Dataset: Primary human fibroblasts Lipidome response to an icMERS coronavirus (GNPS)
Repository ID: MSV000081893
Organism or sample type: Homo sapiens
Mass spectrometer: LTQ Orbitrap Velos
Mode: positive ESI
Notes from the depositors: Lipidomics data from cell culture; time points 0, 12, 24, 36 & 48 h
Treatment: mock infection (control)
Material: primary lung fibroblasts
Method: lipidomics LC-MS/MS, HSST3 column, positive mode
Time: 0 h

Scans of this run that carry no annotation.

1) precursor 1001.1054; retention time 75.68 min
328.3752 (66)
614.8806 (44)
673.8423 (39)
715.7826 (40)
718.8564 (44)
733.8142 (49)
770.9470 (50)
903.1344 (41)
938.4250 (40)
941.0228 (113)
943.1240 (43)
955.9220 (46)
965.0165 (50)
966.1278 (156)
967.3359 (45)
982.9624 (464)
984.1168 (1000)
984.8896 (40)

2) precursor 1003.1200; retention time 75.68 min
90.9920 (236)
117.0725 (199)
135.0311 (248)
167.1785 (252)
184.0721 (1000)
357.4100 (271)
455.4117 (225)
470.3120 (210)
668.0820 (285)
738.2399 (290)
756.6198 (285)
847.5356 (229)
984.7510 (239)

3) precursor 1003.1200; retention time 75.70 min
619.9681 (14)
638.7039 (12)
646.7264 (15)
701.8276 (16)
785.8993 (11)
884.8910 (11)
905.1885 (13)
905.9915 (23)
915.6052 (16)
941.0884 (32)
943.0353 (17)
943.8699 (15)
947.1584 (14)
973.2509 (12)
985.1886 (194)
986.1758 (115)
994.5966 (18)
1003.1337 (1000)

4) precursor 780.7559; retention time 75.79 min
121.1009 (92)
131.0458 (70)
146.9803 (96)
167.2162 (70)
184.0728 (1000)
196.1931 (75)
274.8793 (74)
296.8818 (64)
317.6928 (71)
389.3043 (290)
555.6659 (75)
619.4403 (81)
761.7579 (80)

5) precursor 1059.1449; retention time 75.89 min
98.9221 (221)
102.9450 (221)
152.1025 (270)
185.2030 (212)
201.1273 (1000)
246.8434 (244)
255.7610 (234)
272.2965 (259)
298.2949 (259)
431.0136 (216)
833.1046 (227)
838.2938 (242)
859.8403 (244)
881.5644 (244)
890.3813 (266)
929.3120 (238)
942.7708 (276)

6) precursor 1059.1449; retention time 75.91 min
1024.2770 (23)
1041.1477 (53)
1042.2714 (1000)

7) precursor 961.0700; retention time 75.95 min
646.9021 (91)
647.8048 (323)
648.8536 (132)
926.0193 (274)
942.2131 (647)
943.3485 (723)
944.0759 (1000)
944.9156 (91)

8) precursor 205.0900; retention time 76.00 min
107.1247 (141)
121.1161 (174)
123.0641 (160)
129.1607 (50)
134.0217 (35)
135.1113 (506)
144.0422 (324)
145.1471 (280)
149.1186 (833)
159.1664 (180)
161.9627 (61)
163.1694 (566)
163.9163 (107)
177.1245 (325)
187.2057 (1000)
187.9528 (357)

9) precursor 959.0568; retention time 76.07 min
646.8595 (277)
647.9260 (116)
659.6063 (30)
924.3539 (49)
941.2015 (517)
942.2009 (1000)

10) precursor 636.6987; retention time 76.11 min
352.4356 (197)
618.8287 (1000)
619.7972 (314)

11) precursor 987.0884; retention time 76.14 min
968.2927 (80)
969.3580 (306)
970.1564 (1000)

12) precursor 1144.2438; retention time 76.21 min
790.8973 (136)
804.8145 (109)
861.1321 (87)
875.1345 (78)
892.8792 (202)
893.8312 (162)
1033.4521 (97)
1057.8145 (110)
1069.3298 (109)
1071.9586 (126)
1080.9973 (122)
1085.6814 (125)
1088.8832 (180)
1090.2732 (312)
1113.2084 (111)
1116.3635 (109)
1127.4807 (1000)
1128.3644 (91)

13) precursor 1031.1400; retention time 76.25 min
92.9061 (754)
105.8826 (733)
122.8302 (808)
137.8467 (629)
184.0732 (806)
273.0836 (801)
290.3404 (750)
307.8317 (1000)
319.9311 (828)
467.3313 (751)
607.8478 (796)
704.4449 (812)

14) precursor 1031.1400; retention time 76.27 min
225.2737 (51)
406.7686 (53)
556.6700 (37)
617.4584 (46)
645.6617 (59)
717.7144 (47)
810.7264 (37)
845.4746 (44)
889.2957 (45)
902.8972 (41)
908.3966 (37)
934.2095 (45)
945.7340 (57)
973.1433 (68)
987.6831 (39)
1001.9928 (59)
1013.1801 (568)
1014.1509 (1000)

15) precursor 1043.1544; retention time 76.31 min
674.7173 (43)
687.8615 (290)
744.9899 (43)
756.8899 (52)
791.7228 (60)
856.9014 (54)
871.6401 (52)
916.0999 (51)
942.1080 (47)
944.0577 (58)
945.4027 (55)
983.1155 (146)
985.0983 (47)
1008.3118 (271)
1009.5010 (85)
1011.2136 (76)
1025.2518 (573)
1026.3162 (1000)

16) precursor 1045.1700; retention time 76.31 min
116.8794 (792)
178.8771 (644)
375.7220 (856)
437.2206 (750)
461.7200 (738)
471.9805 (697)
629.1096 (788)
642.0034 (839)
668.0843 (787)
671.7067 (1000)
678.0184 (793)
788.0647 (891)

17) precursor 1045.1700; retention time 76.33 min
648.6354 (89)
715.8164 (92)
717.8402 (127)
772.2224 (88)
774.9219 (155)
790.6207 (118)
791.7310 (91)
794.7059 (111)
802.9879 (135)
944.0645 (77)
948.3680 (84)
982.7462 (156)
986.9932 (149)
1002.3265 (106)
1004.2756 (76)
1014.9198 (147)
1027.1720 (1000)
1028.1677 (541)

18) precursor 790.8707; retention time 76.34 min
121.0280 (27)
184.0728 (386)
185.0765 (59)
186.0774 (28)
282.3147 (56)
296.3310 (24)
300.3252 (1000)
338.3770 (195)
534.5961 (91)
772.8619 (52)
790.8763 (281)

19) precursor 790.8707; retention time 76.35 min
300.3666 (1000)
534.7549 (20)
605.6469 (124)
649.5986 (29)
772.9125 (54)
773.9951 (42)

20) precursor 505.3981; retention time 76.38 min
282.0387 (40)
283.0420 (112)
342.1612 (76)
365.4337 (79)
417.2102 (69)
418.2853 (51)
429.1807 (70)
441.3903 (42)
445.3614 (207)
447.3071 (168)
459.4620 (39)
463.4807 (66)
469.4915 (110)
470.2984 (122)
487.4946 (1000)
488.4956 (263)
497.0107 (154)
497.8926 (71)

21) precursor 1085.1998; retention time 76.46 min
632.9490 (86)
832.6366 (102)
846.0559 (108)
873.5386 (77)
979.9503 (91)
1000.5673 (109)
1011.2961 (89)
1025.0468 (159)
1029.6318 (132)
1032.1356 (78)
1038.9983 (123)
1041.9476 (112)
1049.2780 (105)
1050.3525 (451)
1067.3292 (1000)
1068.2921 (959)
1074.5887 (93)
1075.7906 (161)

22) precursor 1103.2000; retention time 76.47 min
126.9831 (42)
137.0742 (50)
145.0121 (43)
172.1658 (48)
173.0965 (158)
201.1265 (1000)
202.1305 (126)
317.9312 (51)
342.8142 (49)
345.8415 (52)
422.0700 (53)
480.5702 (49)
1072.7281 (51)

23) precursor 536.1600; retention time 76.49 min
147.0651 (33)
149.0444 (423)
167.0549 (112)
221.0834 (88)
223.0627 (96)
239.0940 (56)
281.0501 (657)
297.0813 (32)
299.0606 (1000)
326.9647 (32)
341.0161 (89)
344.9753 (109)
359.0272 (137)
415.0350 (600)
417.8544 (28)
476.8684 (86)
503.1063 (125)

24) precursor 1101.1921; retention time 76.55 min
106.8686 (117)
111.1237 (132)
181.9455 (99)
201.1266 (226)
316.9276 (98)
316.9550 (96)
335.0886 (95)
339.0456 (97)
406.2447 (93)
479.6559 (124)
505.1940 (108)
688.5013 (98)
812.3868 (120)
942.6979 (106)
1024.6647 (111)
1101.1855 (1000)

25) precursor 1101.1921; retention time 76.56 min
1083.2769 (56)
1084.3029 (1000)
1085.1719 (21)

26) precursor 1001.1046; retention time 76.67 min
325.2251 (45)
633.8195 (39)
662.0134 (68)
675.7712 (107)
731.7637 (70)
784.9023 (49)
926.9080 (46)
941.3026 (102)
943.1437 (159)
944.0896 (44)
957.0560 (111)
958.4758 (55)
966.0674 (153)
971.0846 (39)
972.5977 (73)
983.1554 (1000)
984.2494 (878)
991.9921 (47)

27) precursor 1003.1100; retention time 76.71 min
125.0486 (146)
184.0731 (1000)
215.2240 (130)
232.9760 (162)
303.2960 (136)
376.2517 (169)
378.4087 (155)
440.9761 (155)
548.1984 (150)
644.1566 (169)
660.4192 (158)
737.0901 (145)
904.0856 (149)
981.8281 (151)

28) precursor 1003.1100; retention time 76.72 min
213.0688 (59)
619.6543 (68)
625.6473 (64)
673.8604 (78)
712.1200 (109)
730.8600 (98)
860.9478 (71)
906.7981 (70)
913.2234 (71)
923.0544 (111)
942.9513 (135)
945.5505 (142)
958.7319 (110)
959.9388 (62)
967.0543 (59)
985.1614 (1000)
986.1642 (717)
993.5797 (110)

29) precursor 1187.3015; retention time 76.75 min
367.2912 (188)
597.4995 (168)
610.6044 (234)
848.0468 (159)
850.9731 (214)
852.2913 (163)
902.9127 (215)
1045.2888 (167)
1077.5529 (166)
1096.5548 (159)
1125.0685 (174)
1127.3090 (414)
1143.1304 (156)
1148.5303 (300)
1149.6021 (243)
1157.4027 (166)
1160.6396 (236)
1169.3264 (1000)

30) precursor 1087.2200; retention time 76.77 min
451.4413 (97)
695.9232 (84)
709.1547 (74)
834.8364 (150)
900.0330 (56)
965.1136 (99)
969.0863 (57)
1013.6876 (59)
1026.0063 (80)
1027.1541 (263)
1028.9594 (121)
1038.1881 (65)
1050.9878 (66)
1052.3492 (254)
1057.9384 (79)
1068.6841 (67)
1069.3092 (591)
1070.2745 (1000)

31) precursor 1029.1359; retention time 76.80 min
239.2664 (28)
253.1716 (31)
370.4559 (40)
605.4395 (29)
644.7964 (29)
700.3947 (28)
763.2023 (30)
798.1305 (27)
855.8406 (28)
893.0515 (25)
915.0618 (30)
929.1963 (24)
971.2017 (35)
975.4836 (26)
987.2933 (24)
999.1133 (26)
1011.3289 (411)
1012.1943 (1000)

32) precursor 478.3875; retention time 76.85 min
375.4238 (56)
383.2910 (50)
391.3473 (64)
393.2333 (56)
397.3815 (63)
402.4606 (69)
418.3779 (119)
421.3542 (85)
432.3638 (49)
433.4028 (63)
434.5260 (51)
436.4666 (109)
442.4715 (61)
443.3700 (174)
460.4040 (1000)
461.3375 (709)
462.3483 (87)
469.5579 (81)

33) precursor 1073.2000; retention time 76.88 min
536.8588 (24)
604.7584 (13)
678.9340 (25)
814.9777 (14)
885.1895 (13)
890.0660 (15)
890.8921 (36)
975.3181 (22)
1013.3639 (35)
1014.2113 (27)
1014.9487 (30)
1028.5013 (14)
1037.9587 (18)
1041.2490 (17)
1054.5618 (83)
1055.3240 (127)
1056.3181 (389)
1073.2068 (1000)

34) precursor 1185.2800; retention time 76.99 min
284.3190 (25)
605.6229 (26)
820.3171 (22)
833.0864 (40)
841.7994 (39)
897.9578 (22)
912.7208 (23)
952.9524 (33)
1102.2310 (21)
1109.5038 (34)
1115.4762 (26)
1149.3401 (32)
1150.3160 (23)
1155.4891 (25)
1156.1777 (22)
1167.4827 (123)
1168.5168 (100)
1185.2959 (1000)

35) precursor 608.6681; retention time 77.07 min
296.3774 (182)
352.4717 (248)
590.8149 (1000)
591.8300 (367)

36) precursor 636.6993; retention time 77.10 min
324.4214 (194)
352.4551 (191)
618.8351 (1000)
619.7670 (330)

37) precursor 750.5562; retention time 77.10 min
184.0728 (454)
282.3147 (823)
283.3174 (643)
338.3763 (828)
339.3798 (767)
387.2853 (122)
462.9874 (81)
549.6189 (198)
550.6201 (94)
576.6423 (213)
577.6461 (1000)
578.6489 (410)
579.6581 (313)
580.6647 (103)
594.6423 (86)
595.6577 (291)
596.6628 (105)
636.6842 (103)

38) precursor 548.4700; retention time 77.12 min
94.8943 (404)
95.0840 (576)
102.1273 (582)
106.8754 (553)
120.9948 (523)
133.0855 (1000)
186.9665 (387)
258.9025 (385)
264.2676 (679)
307.7815 (393)
311.0726 (424)
465.2596 (449)
478.7003 (421)
486.6626 (430)
506.1803 (438)
543.1828 (440)

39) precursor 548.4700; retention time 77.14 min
305.2908 (67)
362.3635 (87)
367.4242 (77)
380.3229 (62)
405.3934 (71)
421.5013 (77)
471.4375 (118)
474.7543 (279)
475.5520 (913)
488.5958 (121)
489.4786 (149)
490.4691 (117)
491.4409 (85)
512.4194 (135)
513.4515 (80)
530.4848 (1000)
531.4599 (893)
539.8994 (84)

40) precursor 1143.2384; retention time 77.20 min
711.7444 (51)
717.7213 (58)
749.8455 (58)
750.8893 (48)
808.3800 (60)
809.5840 (55)
847.7964 (42)
865.5312 (46)
891.7689 (181)
956.2642 (41)
965.2831 (39)
985.6791 (69)
1011.1016 (46)
1047.2744 (39)
1084.8184 (90)
1107.2075 (46)
1125.2937 (109)
1126.3156 (1000)

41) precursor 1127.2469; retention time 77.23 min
616.0411 (232)
759.8850 (170)
779.6561 (167)
788.6827 (151)
796.9889 (208)
898.9448 (212)
937.7450 (182)
941.4020 (149)
1030.0275 (193)
1066.9225 (294)
1067.8497 (377)
1085.2368 (526)
1091.3236 (366)
1092.7413 (194)
1093.3922 (188)
1097.5403 (204)
1109.4312 (1000)
1110.3828 (414)

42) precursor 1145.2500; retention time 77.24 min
90.1147 (78)
90.1164 (79)
106.8736 (137)
173.0950 (129)
201.1268 (1000)
202.1292 (260)
204.0109 (78)
213.8326 (90)
314.3557 (82)
488.3070 (80)
582.1500 (85)
792.8474 (98)
860.2074 (98)
889.6635 (108)
940.5876 (101)

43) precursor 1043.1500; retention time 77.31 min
595.1769 (87)
686.9705 (105)
709.6897 (100)
715.7887 (110)
830.6927 (99)
919.0967 (101)
925.8043 (93)
930.3959 (75)
945.6578 (81)
954.3356 (110)
958.6777 (70)
983.0978 (169)
999.2859 (75)
1008.2664 (255)
1013.1648 (147)
1023.6185 (168)
1025.3722 (1000)
1026.2561 (493)

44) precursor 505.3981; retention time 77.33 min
281.0955 (115)
282.1148 (81)
283.0844 (179)
343.2015 (43)
361.2797 (55)
363.3723 (36)
373.3894 (66)
379.4205 (85)
417.1042 (106)
445.3868 (99)
447.4780 (198)
461.3640 (61)
462.5409 (63)
463.4903 (90)
469.5316 (128)
487.4821 (1000)
488.3839 (253)
497.0195 (174)

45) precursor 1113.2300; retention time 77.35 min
473.1965 (13)
474.4798 (19)
500.5788 (19)
521.4480 (17)
566.8030 (21)
650.9211 (26)
670.7767 (30)
857.7964 (13)
951.2394 (19)
999.7808 (14)
1010.7543 (15)
1022.8928 (18)
1053.0894 (16)
1083.3905 (17)
1095.3107 (197)
1096.1941 (38)
1109.3164 (22)
1113.2181 (1000)

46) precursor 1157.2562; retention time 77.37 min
823.7904 (178)
831.9741 (112)
888.1809 (129)
901.1777 (202)
913.2140 (139)
959.7352 (210)
974.3180 (126)
989.3339 (122)
1008.0095 (184)
1055.7693 (159)
1068.1460 (112)
1072.4432 (256)
1097.3372 (347)
1100.0170 (192)
1101.3882 (114)
1114.2439 (176)
1139.1141 (996)
1140.2518 (1000)

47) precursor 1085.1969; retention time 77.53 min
719.7573 (87)
732.6372 (78)
801.8551 (138)
819.1100 (66)
833.6545 (100)
839.6288 (73)
935.2799 (69)
987.2219 (106)
1013.1293 (60)
1025.1670 (127)
1033.8837 (95)
1040.2217 (67)
1041.1862 (105)
1048.9960 (88)
1050.2561 (191)
1066.9954 (493)
1068.1899 (1000)
1077.1440 (73)

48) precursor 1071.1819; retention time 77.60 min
211.2281 (27)
337.3030 (28)
464.3823 (44)
491.0493 (28)
574.7148 (27)
621.5269 (28)
732.3409 (29)
746.7739 (30)
917.1807 (31)
943.1473 (27)
988.3796 (29)
1009.6776 (30)
1011.0868 (64)
1013.3341 (46)
1035.8239 (44)
1041.3201 (38)
1053.0079 (303)
1054.2292 (1000)

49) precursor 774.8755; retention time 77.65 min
184.0730 (10)
774.8762 (1000)

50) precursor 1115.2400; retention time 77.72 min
487.3700 (152)
516.1766 (176)
611.4495 (218)
620.7181 (123)
773.2222 (107)
832.6527 (134)
863.7688 (407)
897.7373 (309)
913.6385 (110)
933.1638 (226)
1017.1539 (141)
1053.7595 (160)
1055.0784 (281)
1057.5519 (114)
1070.8274 (114)
1083.4012 (185)
1097.5027 (1000)
1098.2609 (236)

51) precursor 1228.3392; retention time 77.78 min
612.7001 (131)
668.6588 (107)
711.7443 (125)
785.4453 (181)
813.7902 (174)
846.2184 (162)
905.1166 (122)
949.3784 (119)
950.1459 (129)
1131.4082 (108)
1132.2731 (99)
1146.2985 (115)
1169.0894 (303)
1193.3168 (117)
1211.4780 (1000)
1212.4873 (298)
1213.1470 (178)
1226.2493 (130)

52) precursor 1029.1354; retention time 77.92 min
507.9029 (79)
597.1976 (46)
679.7982 (45)
804.8253 (64)
837.9867 (48)
942.3148 (62)
944.2706 (63)
944.8896 (52)
969.0804 (132)
969.8888 (53)
973.1926 (43)
987.0790 (45)
993.1744 (61)
994.0361 (49)
999.3030 (92)
1011.0415 (432)
1012.1887 (1000)
1022.0216 (61)

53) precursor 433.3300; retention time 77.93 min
98.9840 (1000)
149.0228 (49)
208.9525 (256)
210.9494 (376)
212.9466 (45)
320.9174 (47)
322.9155 (45)

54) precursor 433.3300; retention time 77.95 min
99.0870 (88)
127.1368 (353)
141.0585 (313)
148.9844 (97)
208.9266 (89)
210.9607 (78)
275.0897 (443)
289.1397 (599)
293.2313 (131)
307.2177 (104)
318.9720 (143)
320.9053 (1000)
321.9197 (79)
322.8823 (567)
323.8974 (64)
373.2259 (57)
415.3499 (460)
416.2743 (362)

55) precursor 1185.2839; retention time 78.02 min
357.4347 (40)
437.4484 (39)
556.6380 (43)
769.7449 (44)
802.9802 (38)
822.6871 (45)
834.8737 (46)
877.6914 (46)
1100.3312 (105)
1123.3325 (54)
1127.6750 (41)
1129.2046 (37)
1133.4352 (78)
1142.4559 (37)
1144.5018 (47)
1167.3458 (141)
1168.4438 (1000)
1169.6897 (71)

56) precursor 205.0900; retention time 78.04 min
116.1493 (70)
134.1648 (77)
136.0622 (25)
147.0576 (34)
149.0952 (1000)
159.1611 (48)
161.0009 (62)
162.1085 (65)
163.1404 (86)
164.0827 (174)
177.0883 (97)
187.2229 (383)
188.1667 (141)

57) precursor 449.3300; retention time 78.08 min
141.1024 (405)
142.0617 (405)
151.1370 (57)
289.1688 (131)
290.1604 (433)
291.1652 (462)
307.3824 (65)
308.3595 (191)
309.3081 (193)
335.6759 (57)
375.3744 (55)
389.3317 (189)
391.3763 (170)
413.4201 (100)
430.7769 (111)
431.4267 (1000)
432.2946 (197)
433.2440 (91)

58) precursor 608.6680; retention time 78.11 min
296.3416 (195)
352.4290 (259)
590.7909 (1000)
591.7809 (324)

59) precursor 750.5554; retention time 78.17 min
361.3926 (254)
364.2852 (806)
387.3196 (438)
390.2662 (714)
392.3399 (315)
595.8783 (207)
596.7546 (267)
626.7742 (265)
663.6454 (155)
665.7733 (226)
672.6487 (142)
690.4904 (198)
707.6873 (177)
714.6243 (132)
715.7776 (157)
732.6119 (1000)
733.6237 (401)
741.6909 (128)

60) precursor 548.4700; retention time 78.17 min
108.8629 (375)
109.1004 (526)
120.9946 (628)
124.0466 (391)
127.1103 (465)
133.0855 (1000)
169.0480 (481)
182.9463 (402)
200.8851 (403)
202.1079 (415)
264.2683 (698)
370.1972 (455)
374.6779 (407)
379.8361 (395)
412.1998 (464)
456.9000 (380)
481.9557 (365)
501.8650 (465)

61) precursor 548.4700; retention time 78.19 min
305.2710 (77)
380.3969 (74)
418.3771 (80)
434.1484 (66)
460.9022 (75)
471.4748 (173)
472.2916 (91)
475.4694 (849)
488.3871 (162)
489.3993 (120)
490.4005 (221)
491.4312 (87)
506.4860 (104)
512.4741 (122)
513.3821 (226)
530.4569 (1000)
531.5597 (719)
532.5452 (99)

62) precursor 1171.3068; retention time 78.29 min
298.2919 (141)
764.8636 (177)
802.8328 (171)
810.7810 (146)
826.1067 (196)
835.8192 (157)
837.9180 (188)
871.3197 (144)
983.3855 (160)
1044.0797 (151)
1067.1826 (207)
1069.2365 (215)
1110.7999 (167)
1111.9908 (139)
1128.2709 (209)
1141.3618 (365)
1153.3601 (1000)
1154.6091 (219)

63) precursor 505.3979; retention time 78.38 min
281.1256 (70)
282.0577 (75)
283.1166 (123)
345.2081 (69)
355.1639 (53)
379.3001 (68)
417.2532 (123)
420.2456 (90)
428.3202 (62)
445.3346 (260)
446.2393 (52)
447.3631 (112)
462.4139 (54)
463.7787 (92)
469.3630 (51)
470.3810 (75)
487.5700 (1000)
496.9103 (141)

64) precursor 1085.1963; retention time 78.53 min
309.2317 (77)
529.5070 (77)
788.3053 (109)
808.0953 (73)
833.6503 (111)
852.1056 (96)
928.3691 (106)
1012.2617 (94)
1025.2177 (380)
1026.2740 (96)
1027.2629 (86)
1039.3888 (121)
1041.6083 (116)
1049.2205 (191)
1050.1210 (149)
1053.3612 (110)
1067.3179 (1000)
1068.3511 (996)

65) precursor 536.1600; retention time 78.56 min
147.0652 (53)
149.0445 (586)
167.0549 (138)
221.0837 (125)
223.0629 (107)
225.0422 (58)
239.0941 (69)
281.0503 (675)
299.0609 (1000)
320.9187 (32)
326.9646 (78)
341.0165 (91)
344.9754 (272)
358.8432 (35)
359.0273 (151)
415.0353 (332)
417.8558 (128)
476.8695 (70)

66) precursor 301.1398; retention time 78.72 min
171.0971 (227)
177.1522 (65)
179.1511 (123)
180.0716 (82)
195.0862 (55)
213.1323 (202)
215.2075 (80)
224.2088 (70)
225.1353 (151)
237.2068 (97)
241.1985 (327)
243.1758 (135)
256.1696 (70)
257.1521 (125)
265.2550 (189)
266.1797 (105)
283.2391 (1000)
284.2675 (78)

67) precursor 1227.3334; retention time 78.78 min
624.7384 (54)
640.7435 (56)
750.8553 (55)
875.7257 (36)
906.7140 (36)
961.1562 (41)
971.9562 (40)
977.2701 (52)
985.0542 (54)
999.2550 (40)
1039.7991 (46)
1112.7566 (33)
1147.9044 (58)
1179.4885 (39)
1189.5542 (37)
1195.4971 (47)
1209.4320 (162)
1210.5276 (1000)

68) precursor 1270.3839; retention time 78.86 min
589.6127 (172)
666.6057 (374)
668.9396 (182)
685.4783 (248)
694.7672 (508)
711.7128 (144)
922.8363 (328)
923.9065 (119)
1101.2517 (139)
1138.1276 (148)
1186.9893 (148)
1194.0769 (177)
1198.1405 (134)
1210.6248 (137)
1227.2927 (191)
1242.3855 (275)
1253.6373 (1000)
1254.6046 (412)

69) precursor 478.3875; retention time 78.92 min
155.1908 (52)
393.3965 (64)
415.4013 (61)
418.3885 (202)
419.3559 (173)
420.3720 (131)
421.2711 (95)
422.3739 (50)
433.4442 (125)
434.4391 (75)
435.5294 (63)
436.2863 (126)
437.3183 (58)
442.4906 (173)
443.2402 (77)
450.4761 (93)
460.2812 (1000)
461.2842 (631)

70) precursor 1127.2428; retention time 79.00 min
479.7105 (133)
507.3424 (118)
565.5825 (101)
594.8018 (115)
638.7987 (191)
731.7906 (139)
829.3423 (123)
855.7010 (134)
997.1213 (171)
1013.9307 (106)
1039.0553 (139)
1053.4685 (205)
1067.3591 (342)
1081.3696 (177)
1107.3105 (118)
1108.7983 (217)
1109.4857 (1000)
1110.5659 (151)

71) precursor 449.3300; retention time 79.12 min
86.1031 (62)
141.1575 (473)
142.1425 (364)
290.2472 (404)
291.1717 (544)
307.3576 (75)
308.3244 (178)
309.2691 (199)
375.3752 (67)
387.4410 (66)
388.8208 (93)
391.3203 (181)
413.4120 (81)
414.3405 (49)
421.4803 (82)
431.4018 (1000)
432.3129 (152)
433.2188 (124)

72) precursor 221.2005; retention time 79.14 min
118.1124 (60)
123.0768 (68)
135.1063 (42)
139.1119 (47)
141.9017 (42)
150.1117 (45)
157.1271 (47)
161.0379 (192)
162.1674 (183)
163.1820 (223)
165.1331 (128)
175.2226 (131)
177.1643 (32)
179.0840 (201)
179.9456 (48)
193.1537 (123)
203.1327 (1000)
204.0311 (183)

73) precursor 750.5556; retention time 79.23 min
361.3087 (162)
364.3689 (508)
386.7731 (97)
387.4319 (345)
390.3510 (398)
392.3300 (241)
626.6418 (263)
652.7384 (101)
665.5503 (134)
672.7460 (84)
690.6836 (151)
692.5135 (119)
704.5574 (154)
707.6771 (170)
708.5963 (129)
724.6256 (170)
732.7977 (1000)
733.8309 (224)

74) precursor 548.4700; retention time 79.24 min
94.9336 (452)
97.1005 (558)
106.8770 (440)
123.1171 (582)
133.0859 (1000)
135.0799 (561)
155.8758 (527)
165.1628 (562)
221.9094 (492)
251.8859 (455)
320.8381 (521)
360.0331 (538)
379.7379 (457)
506.2669 (477)
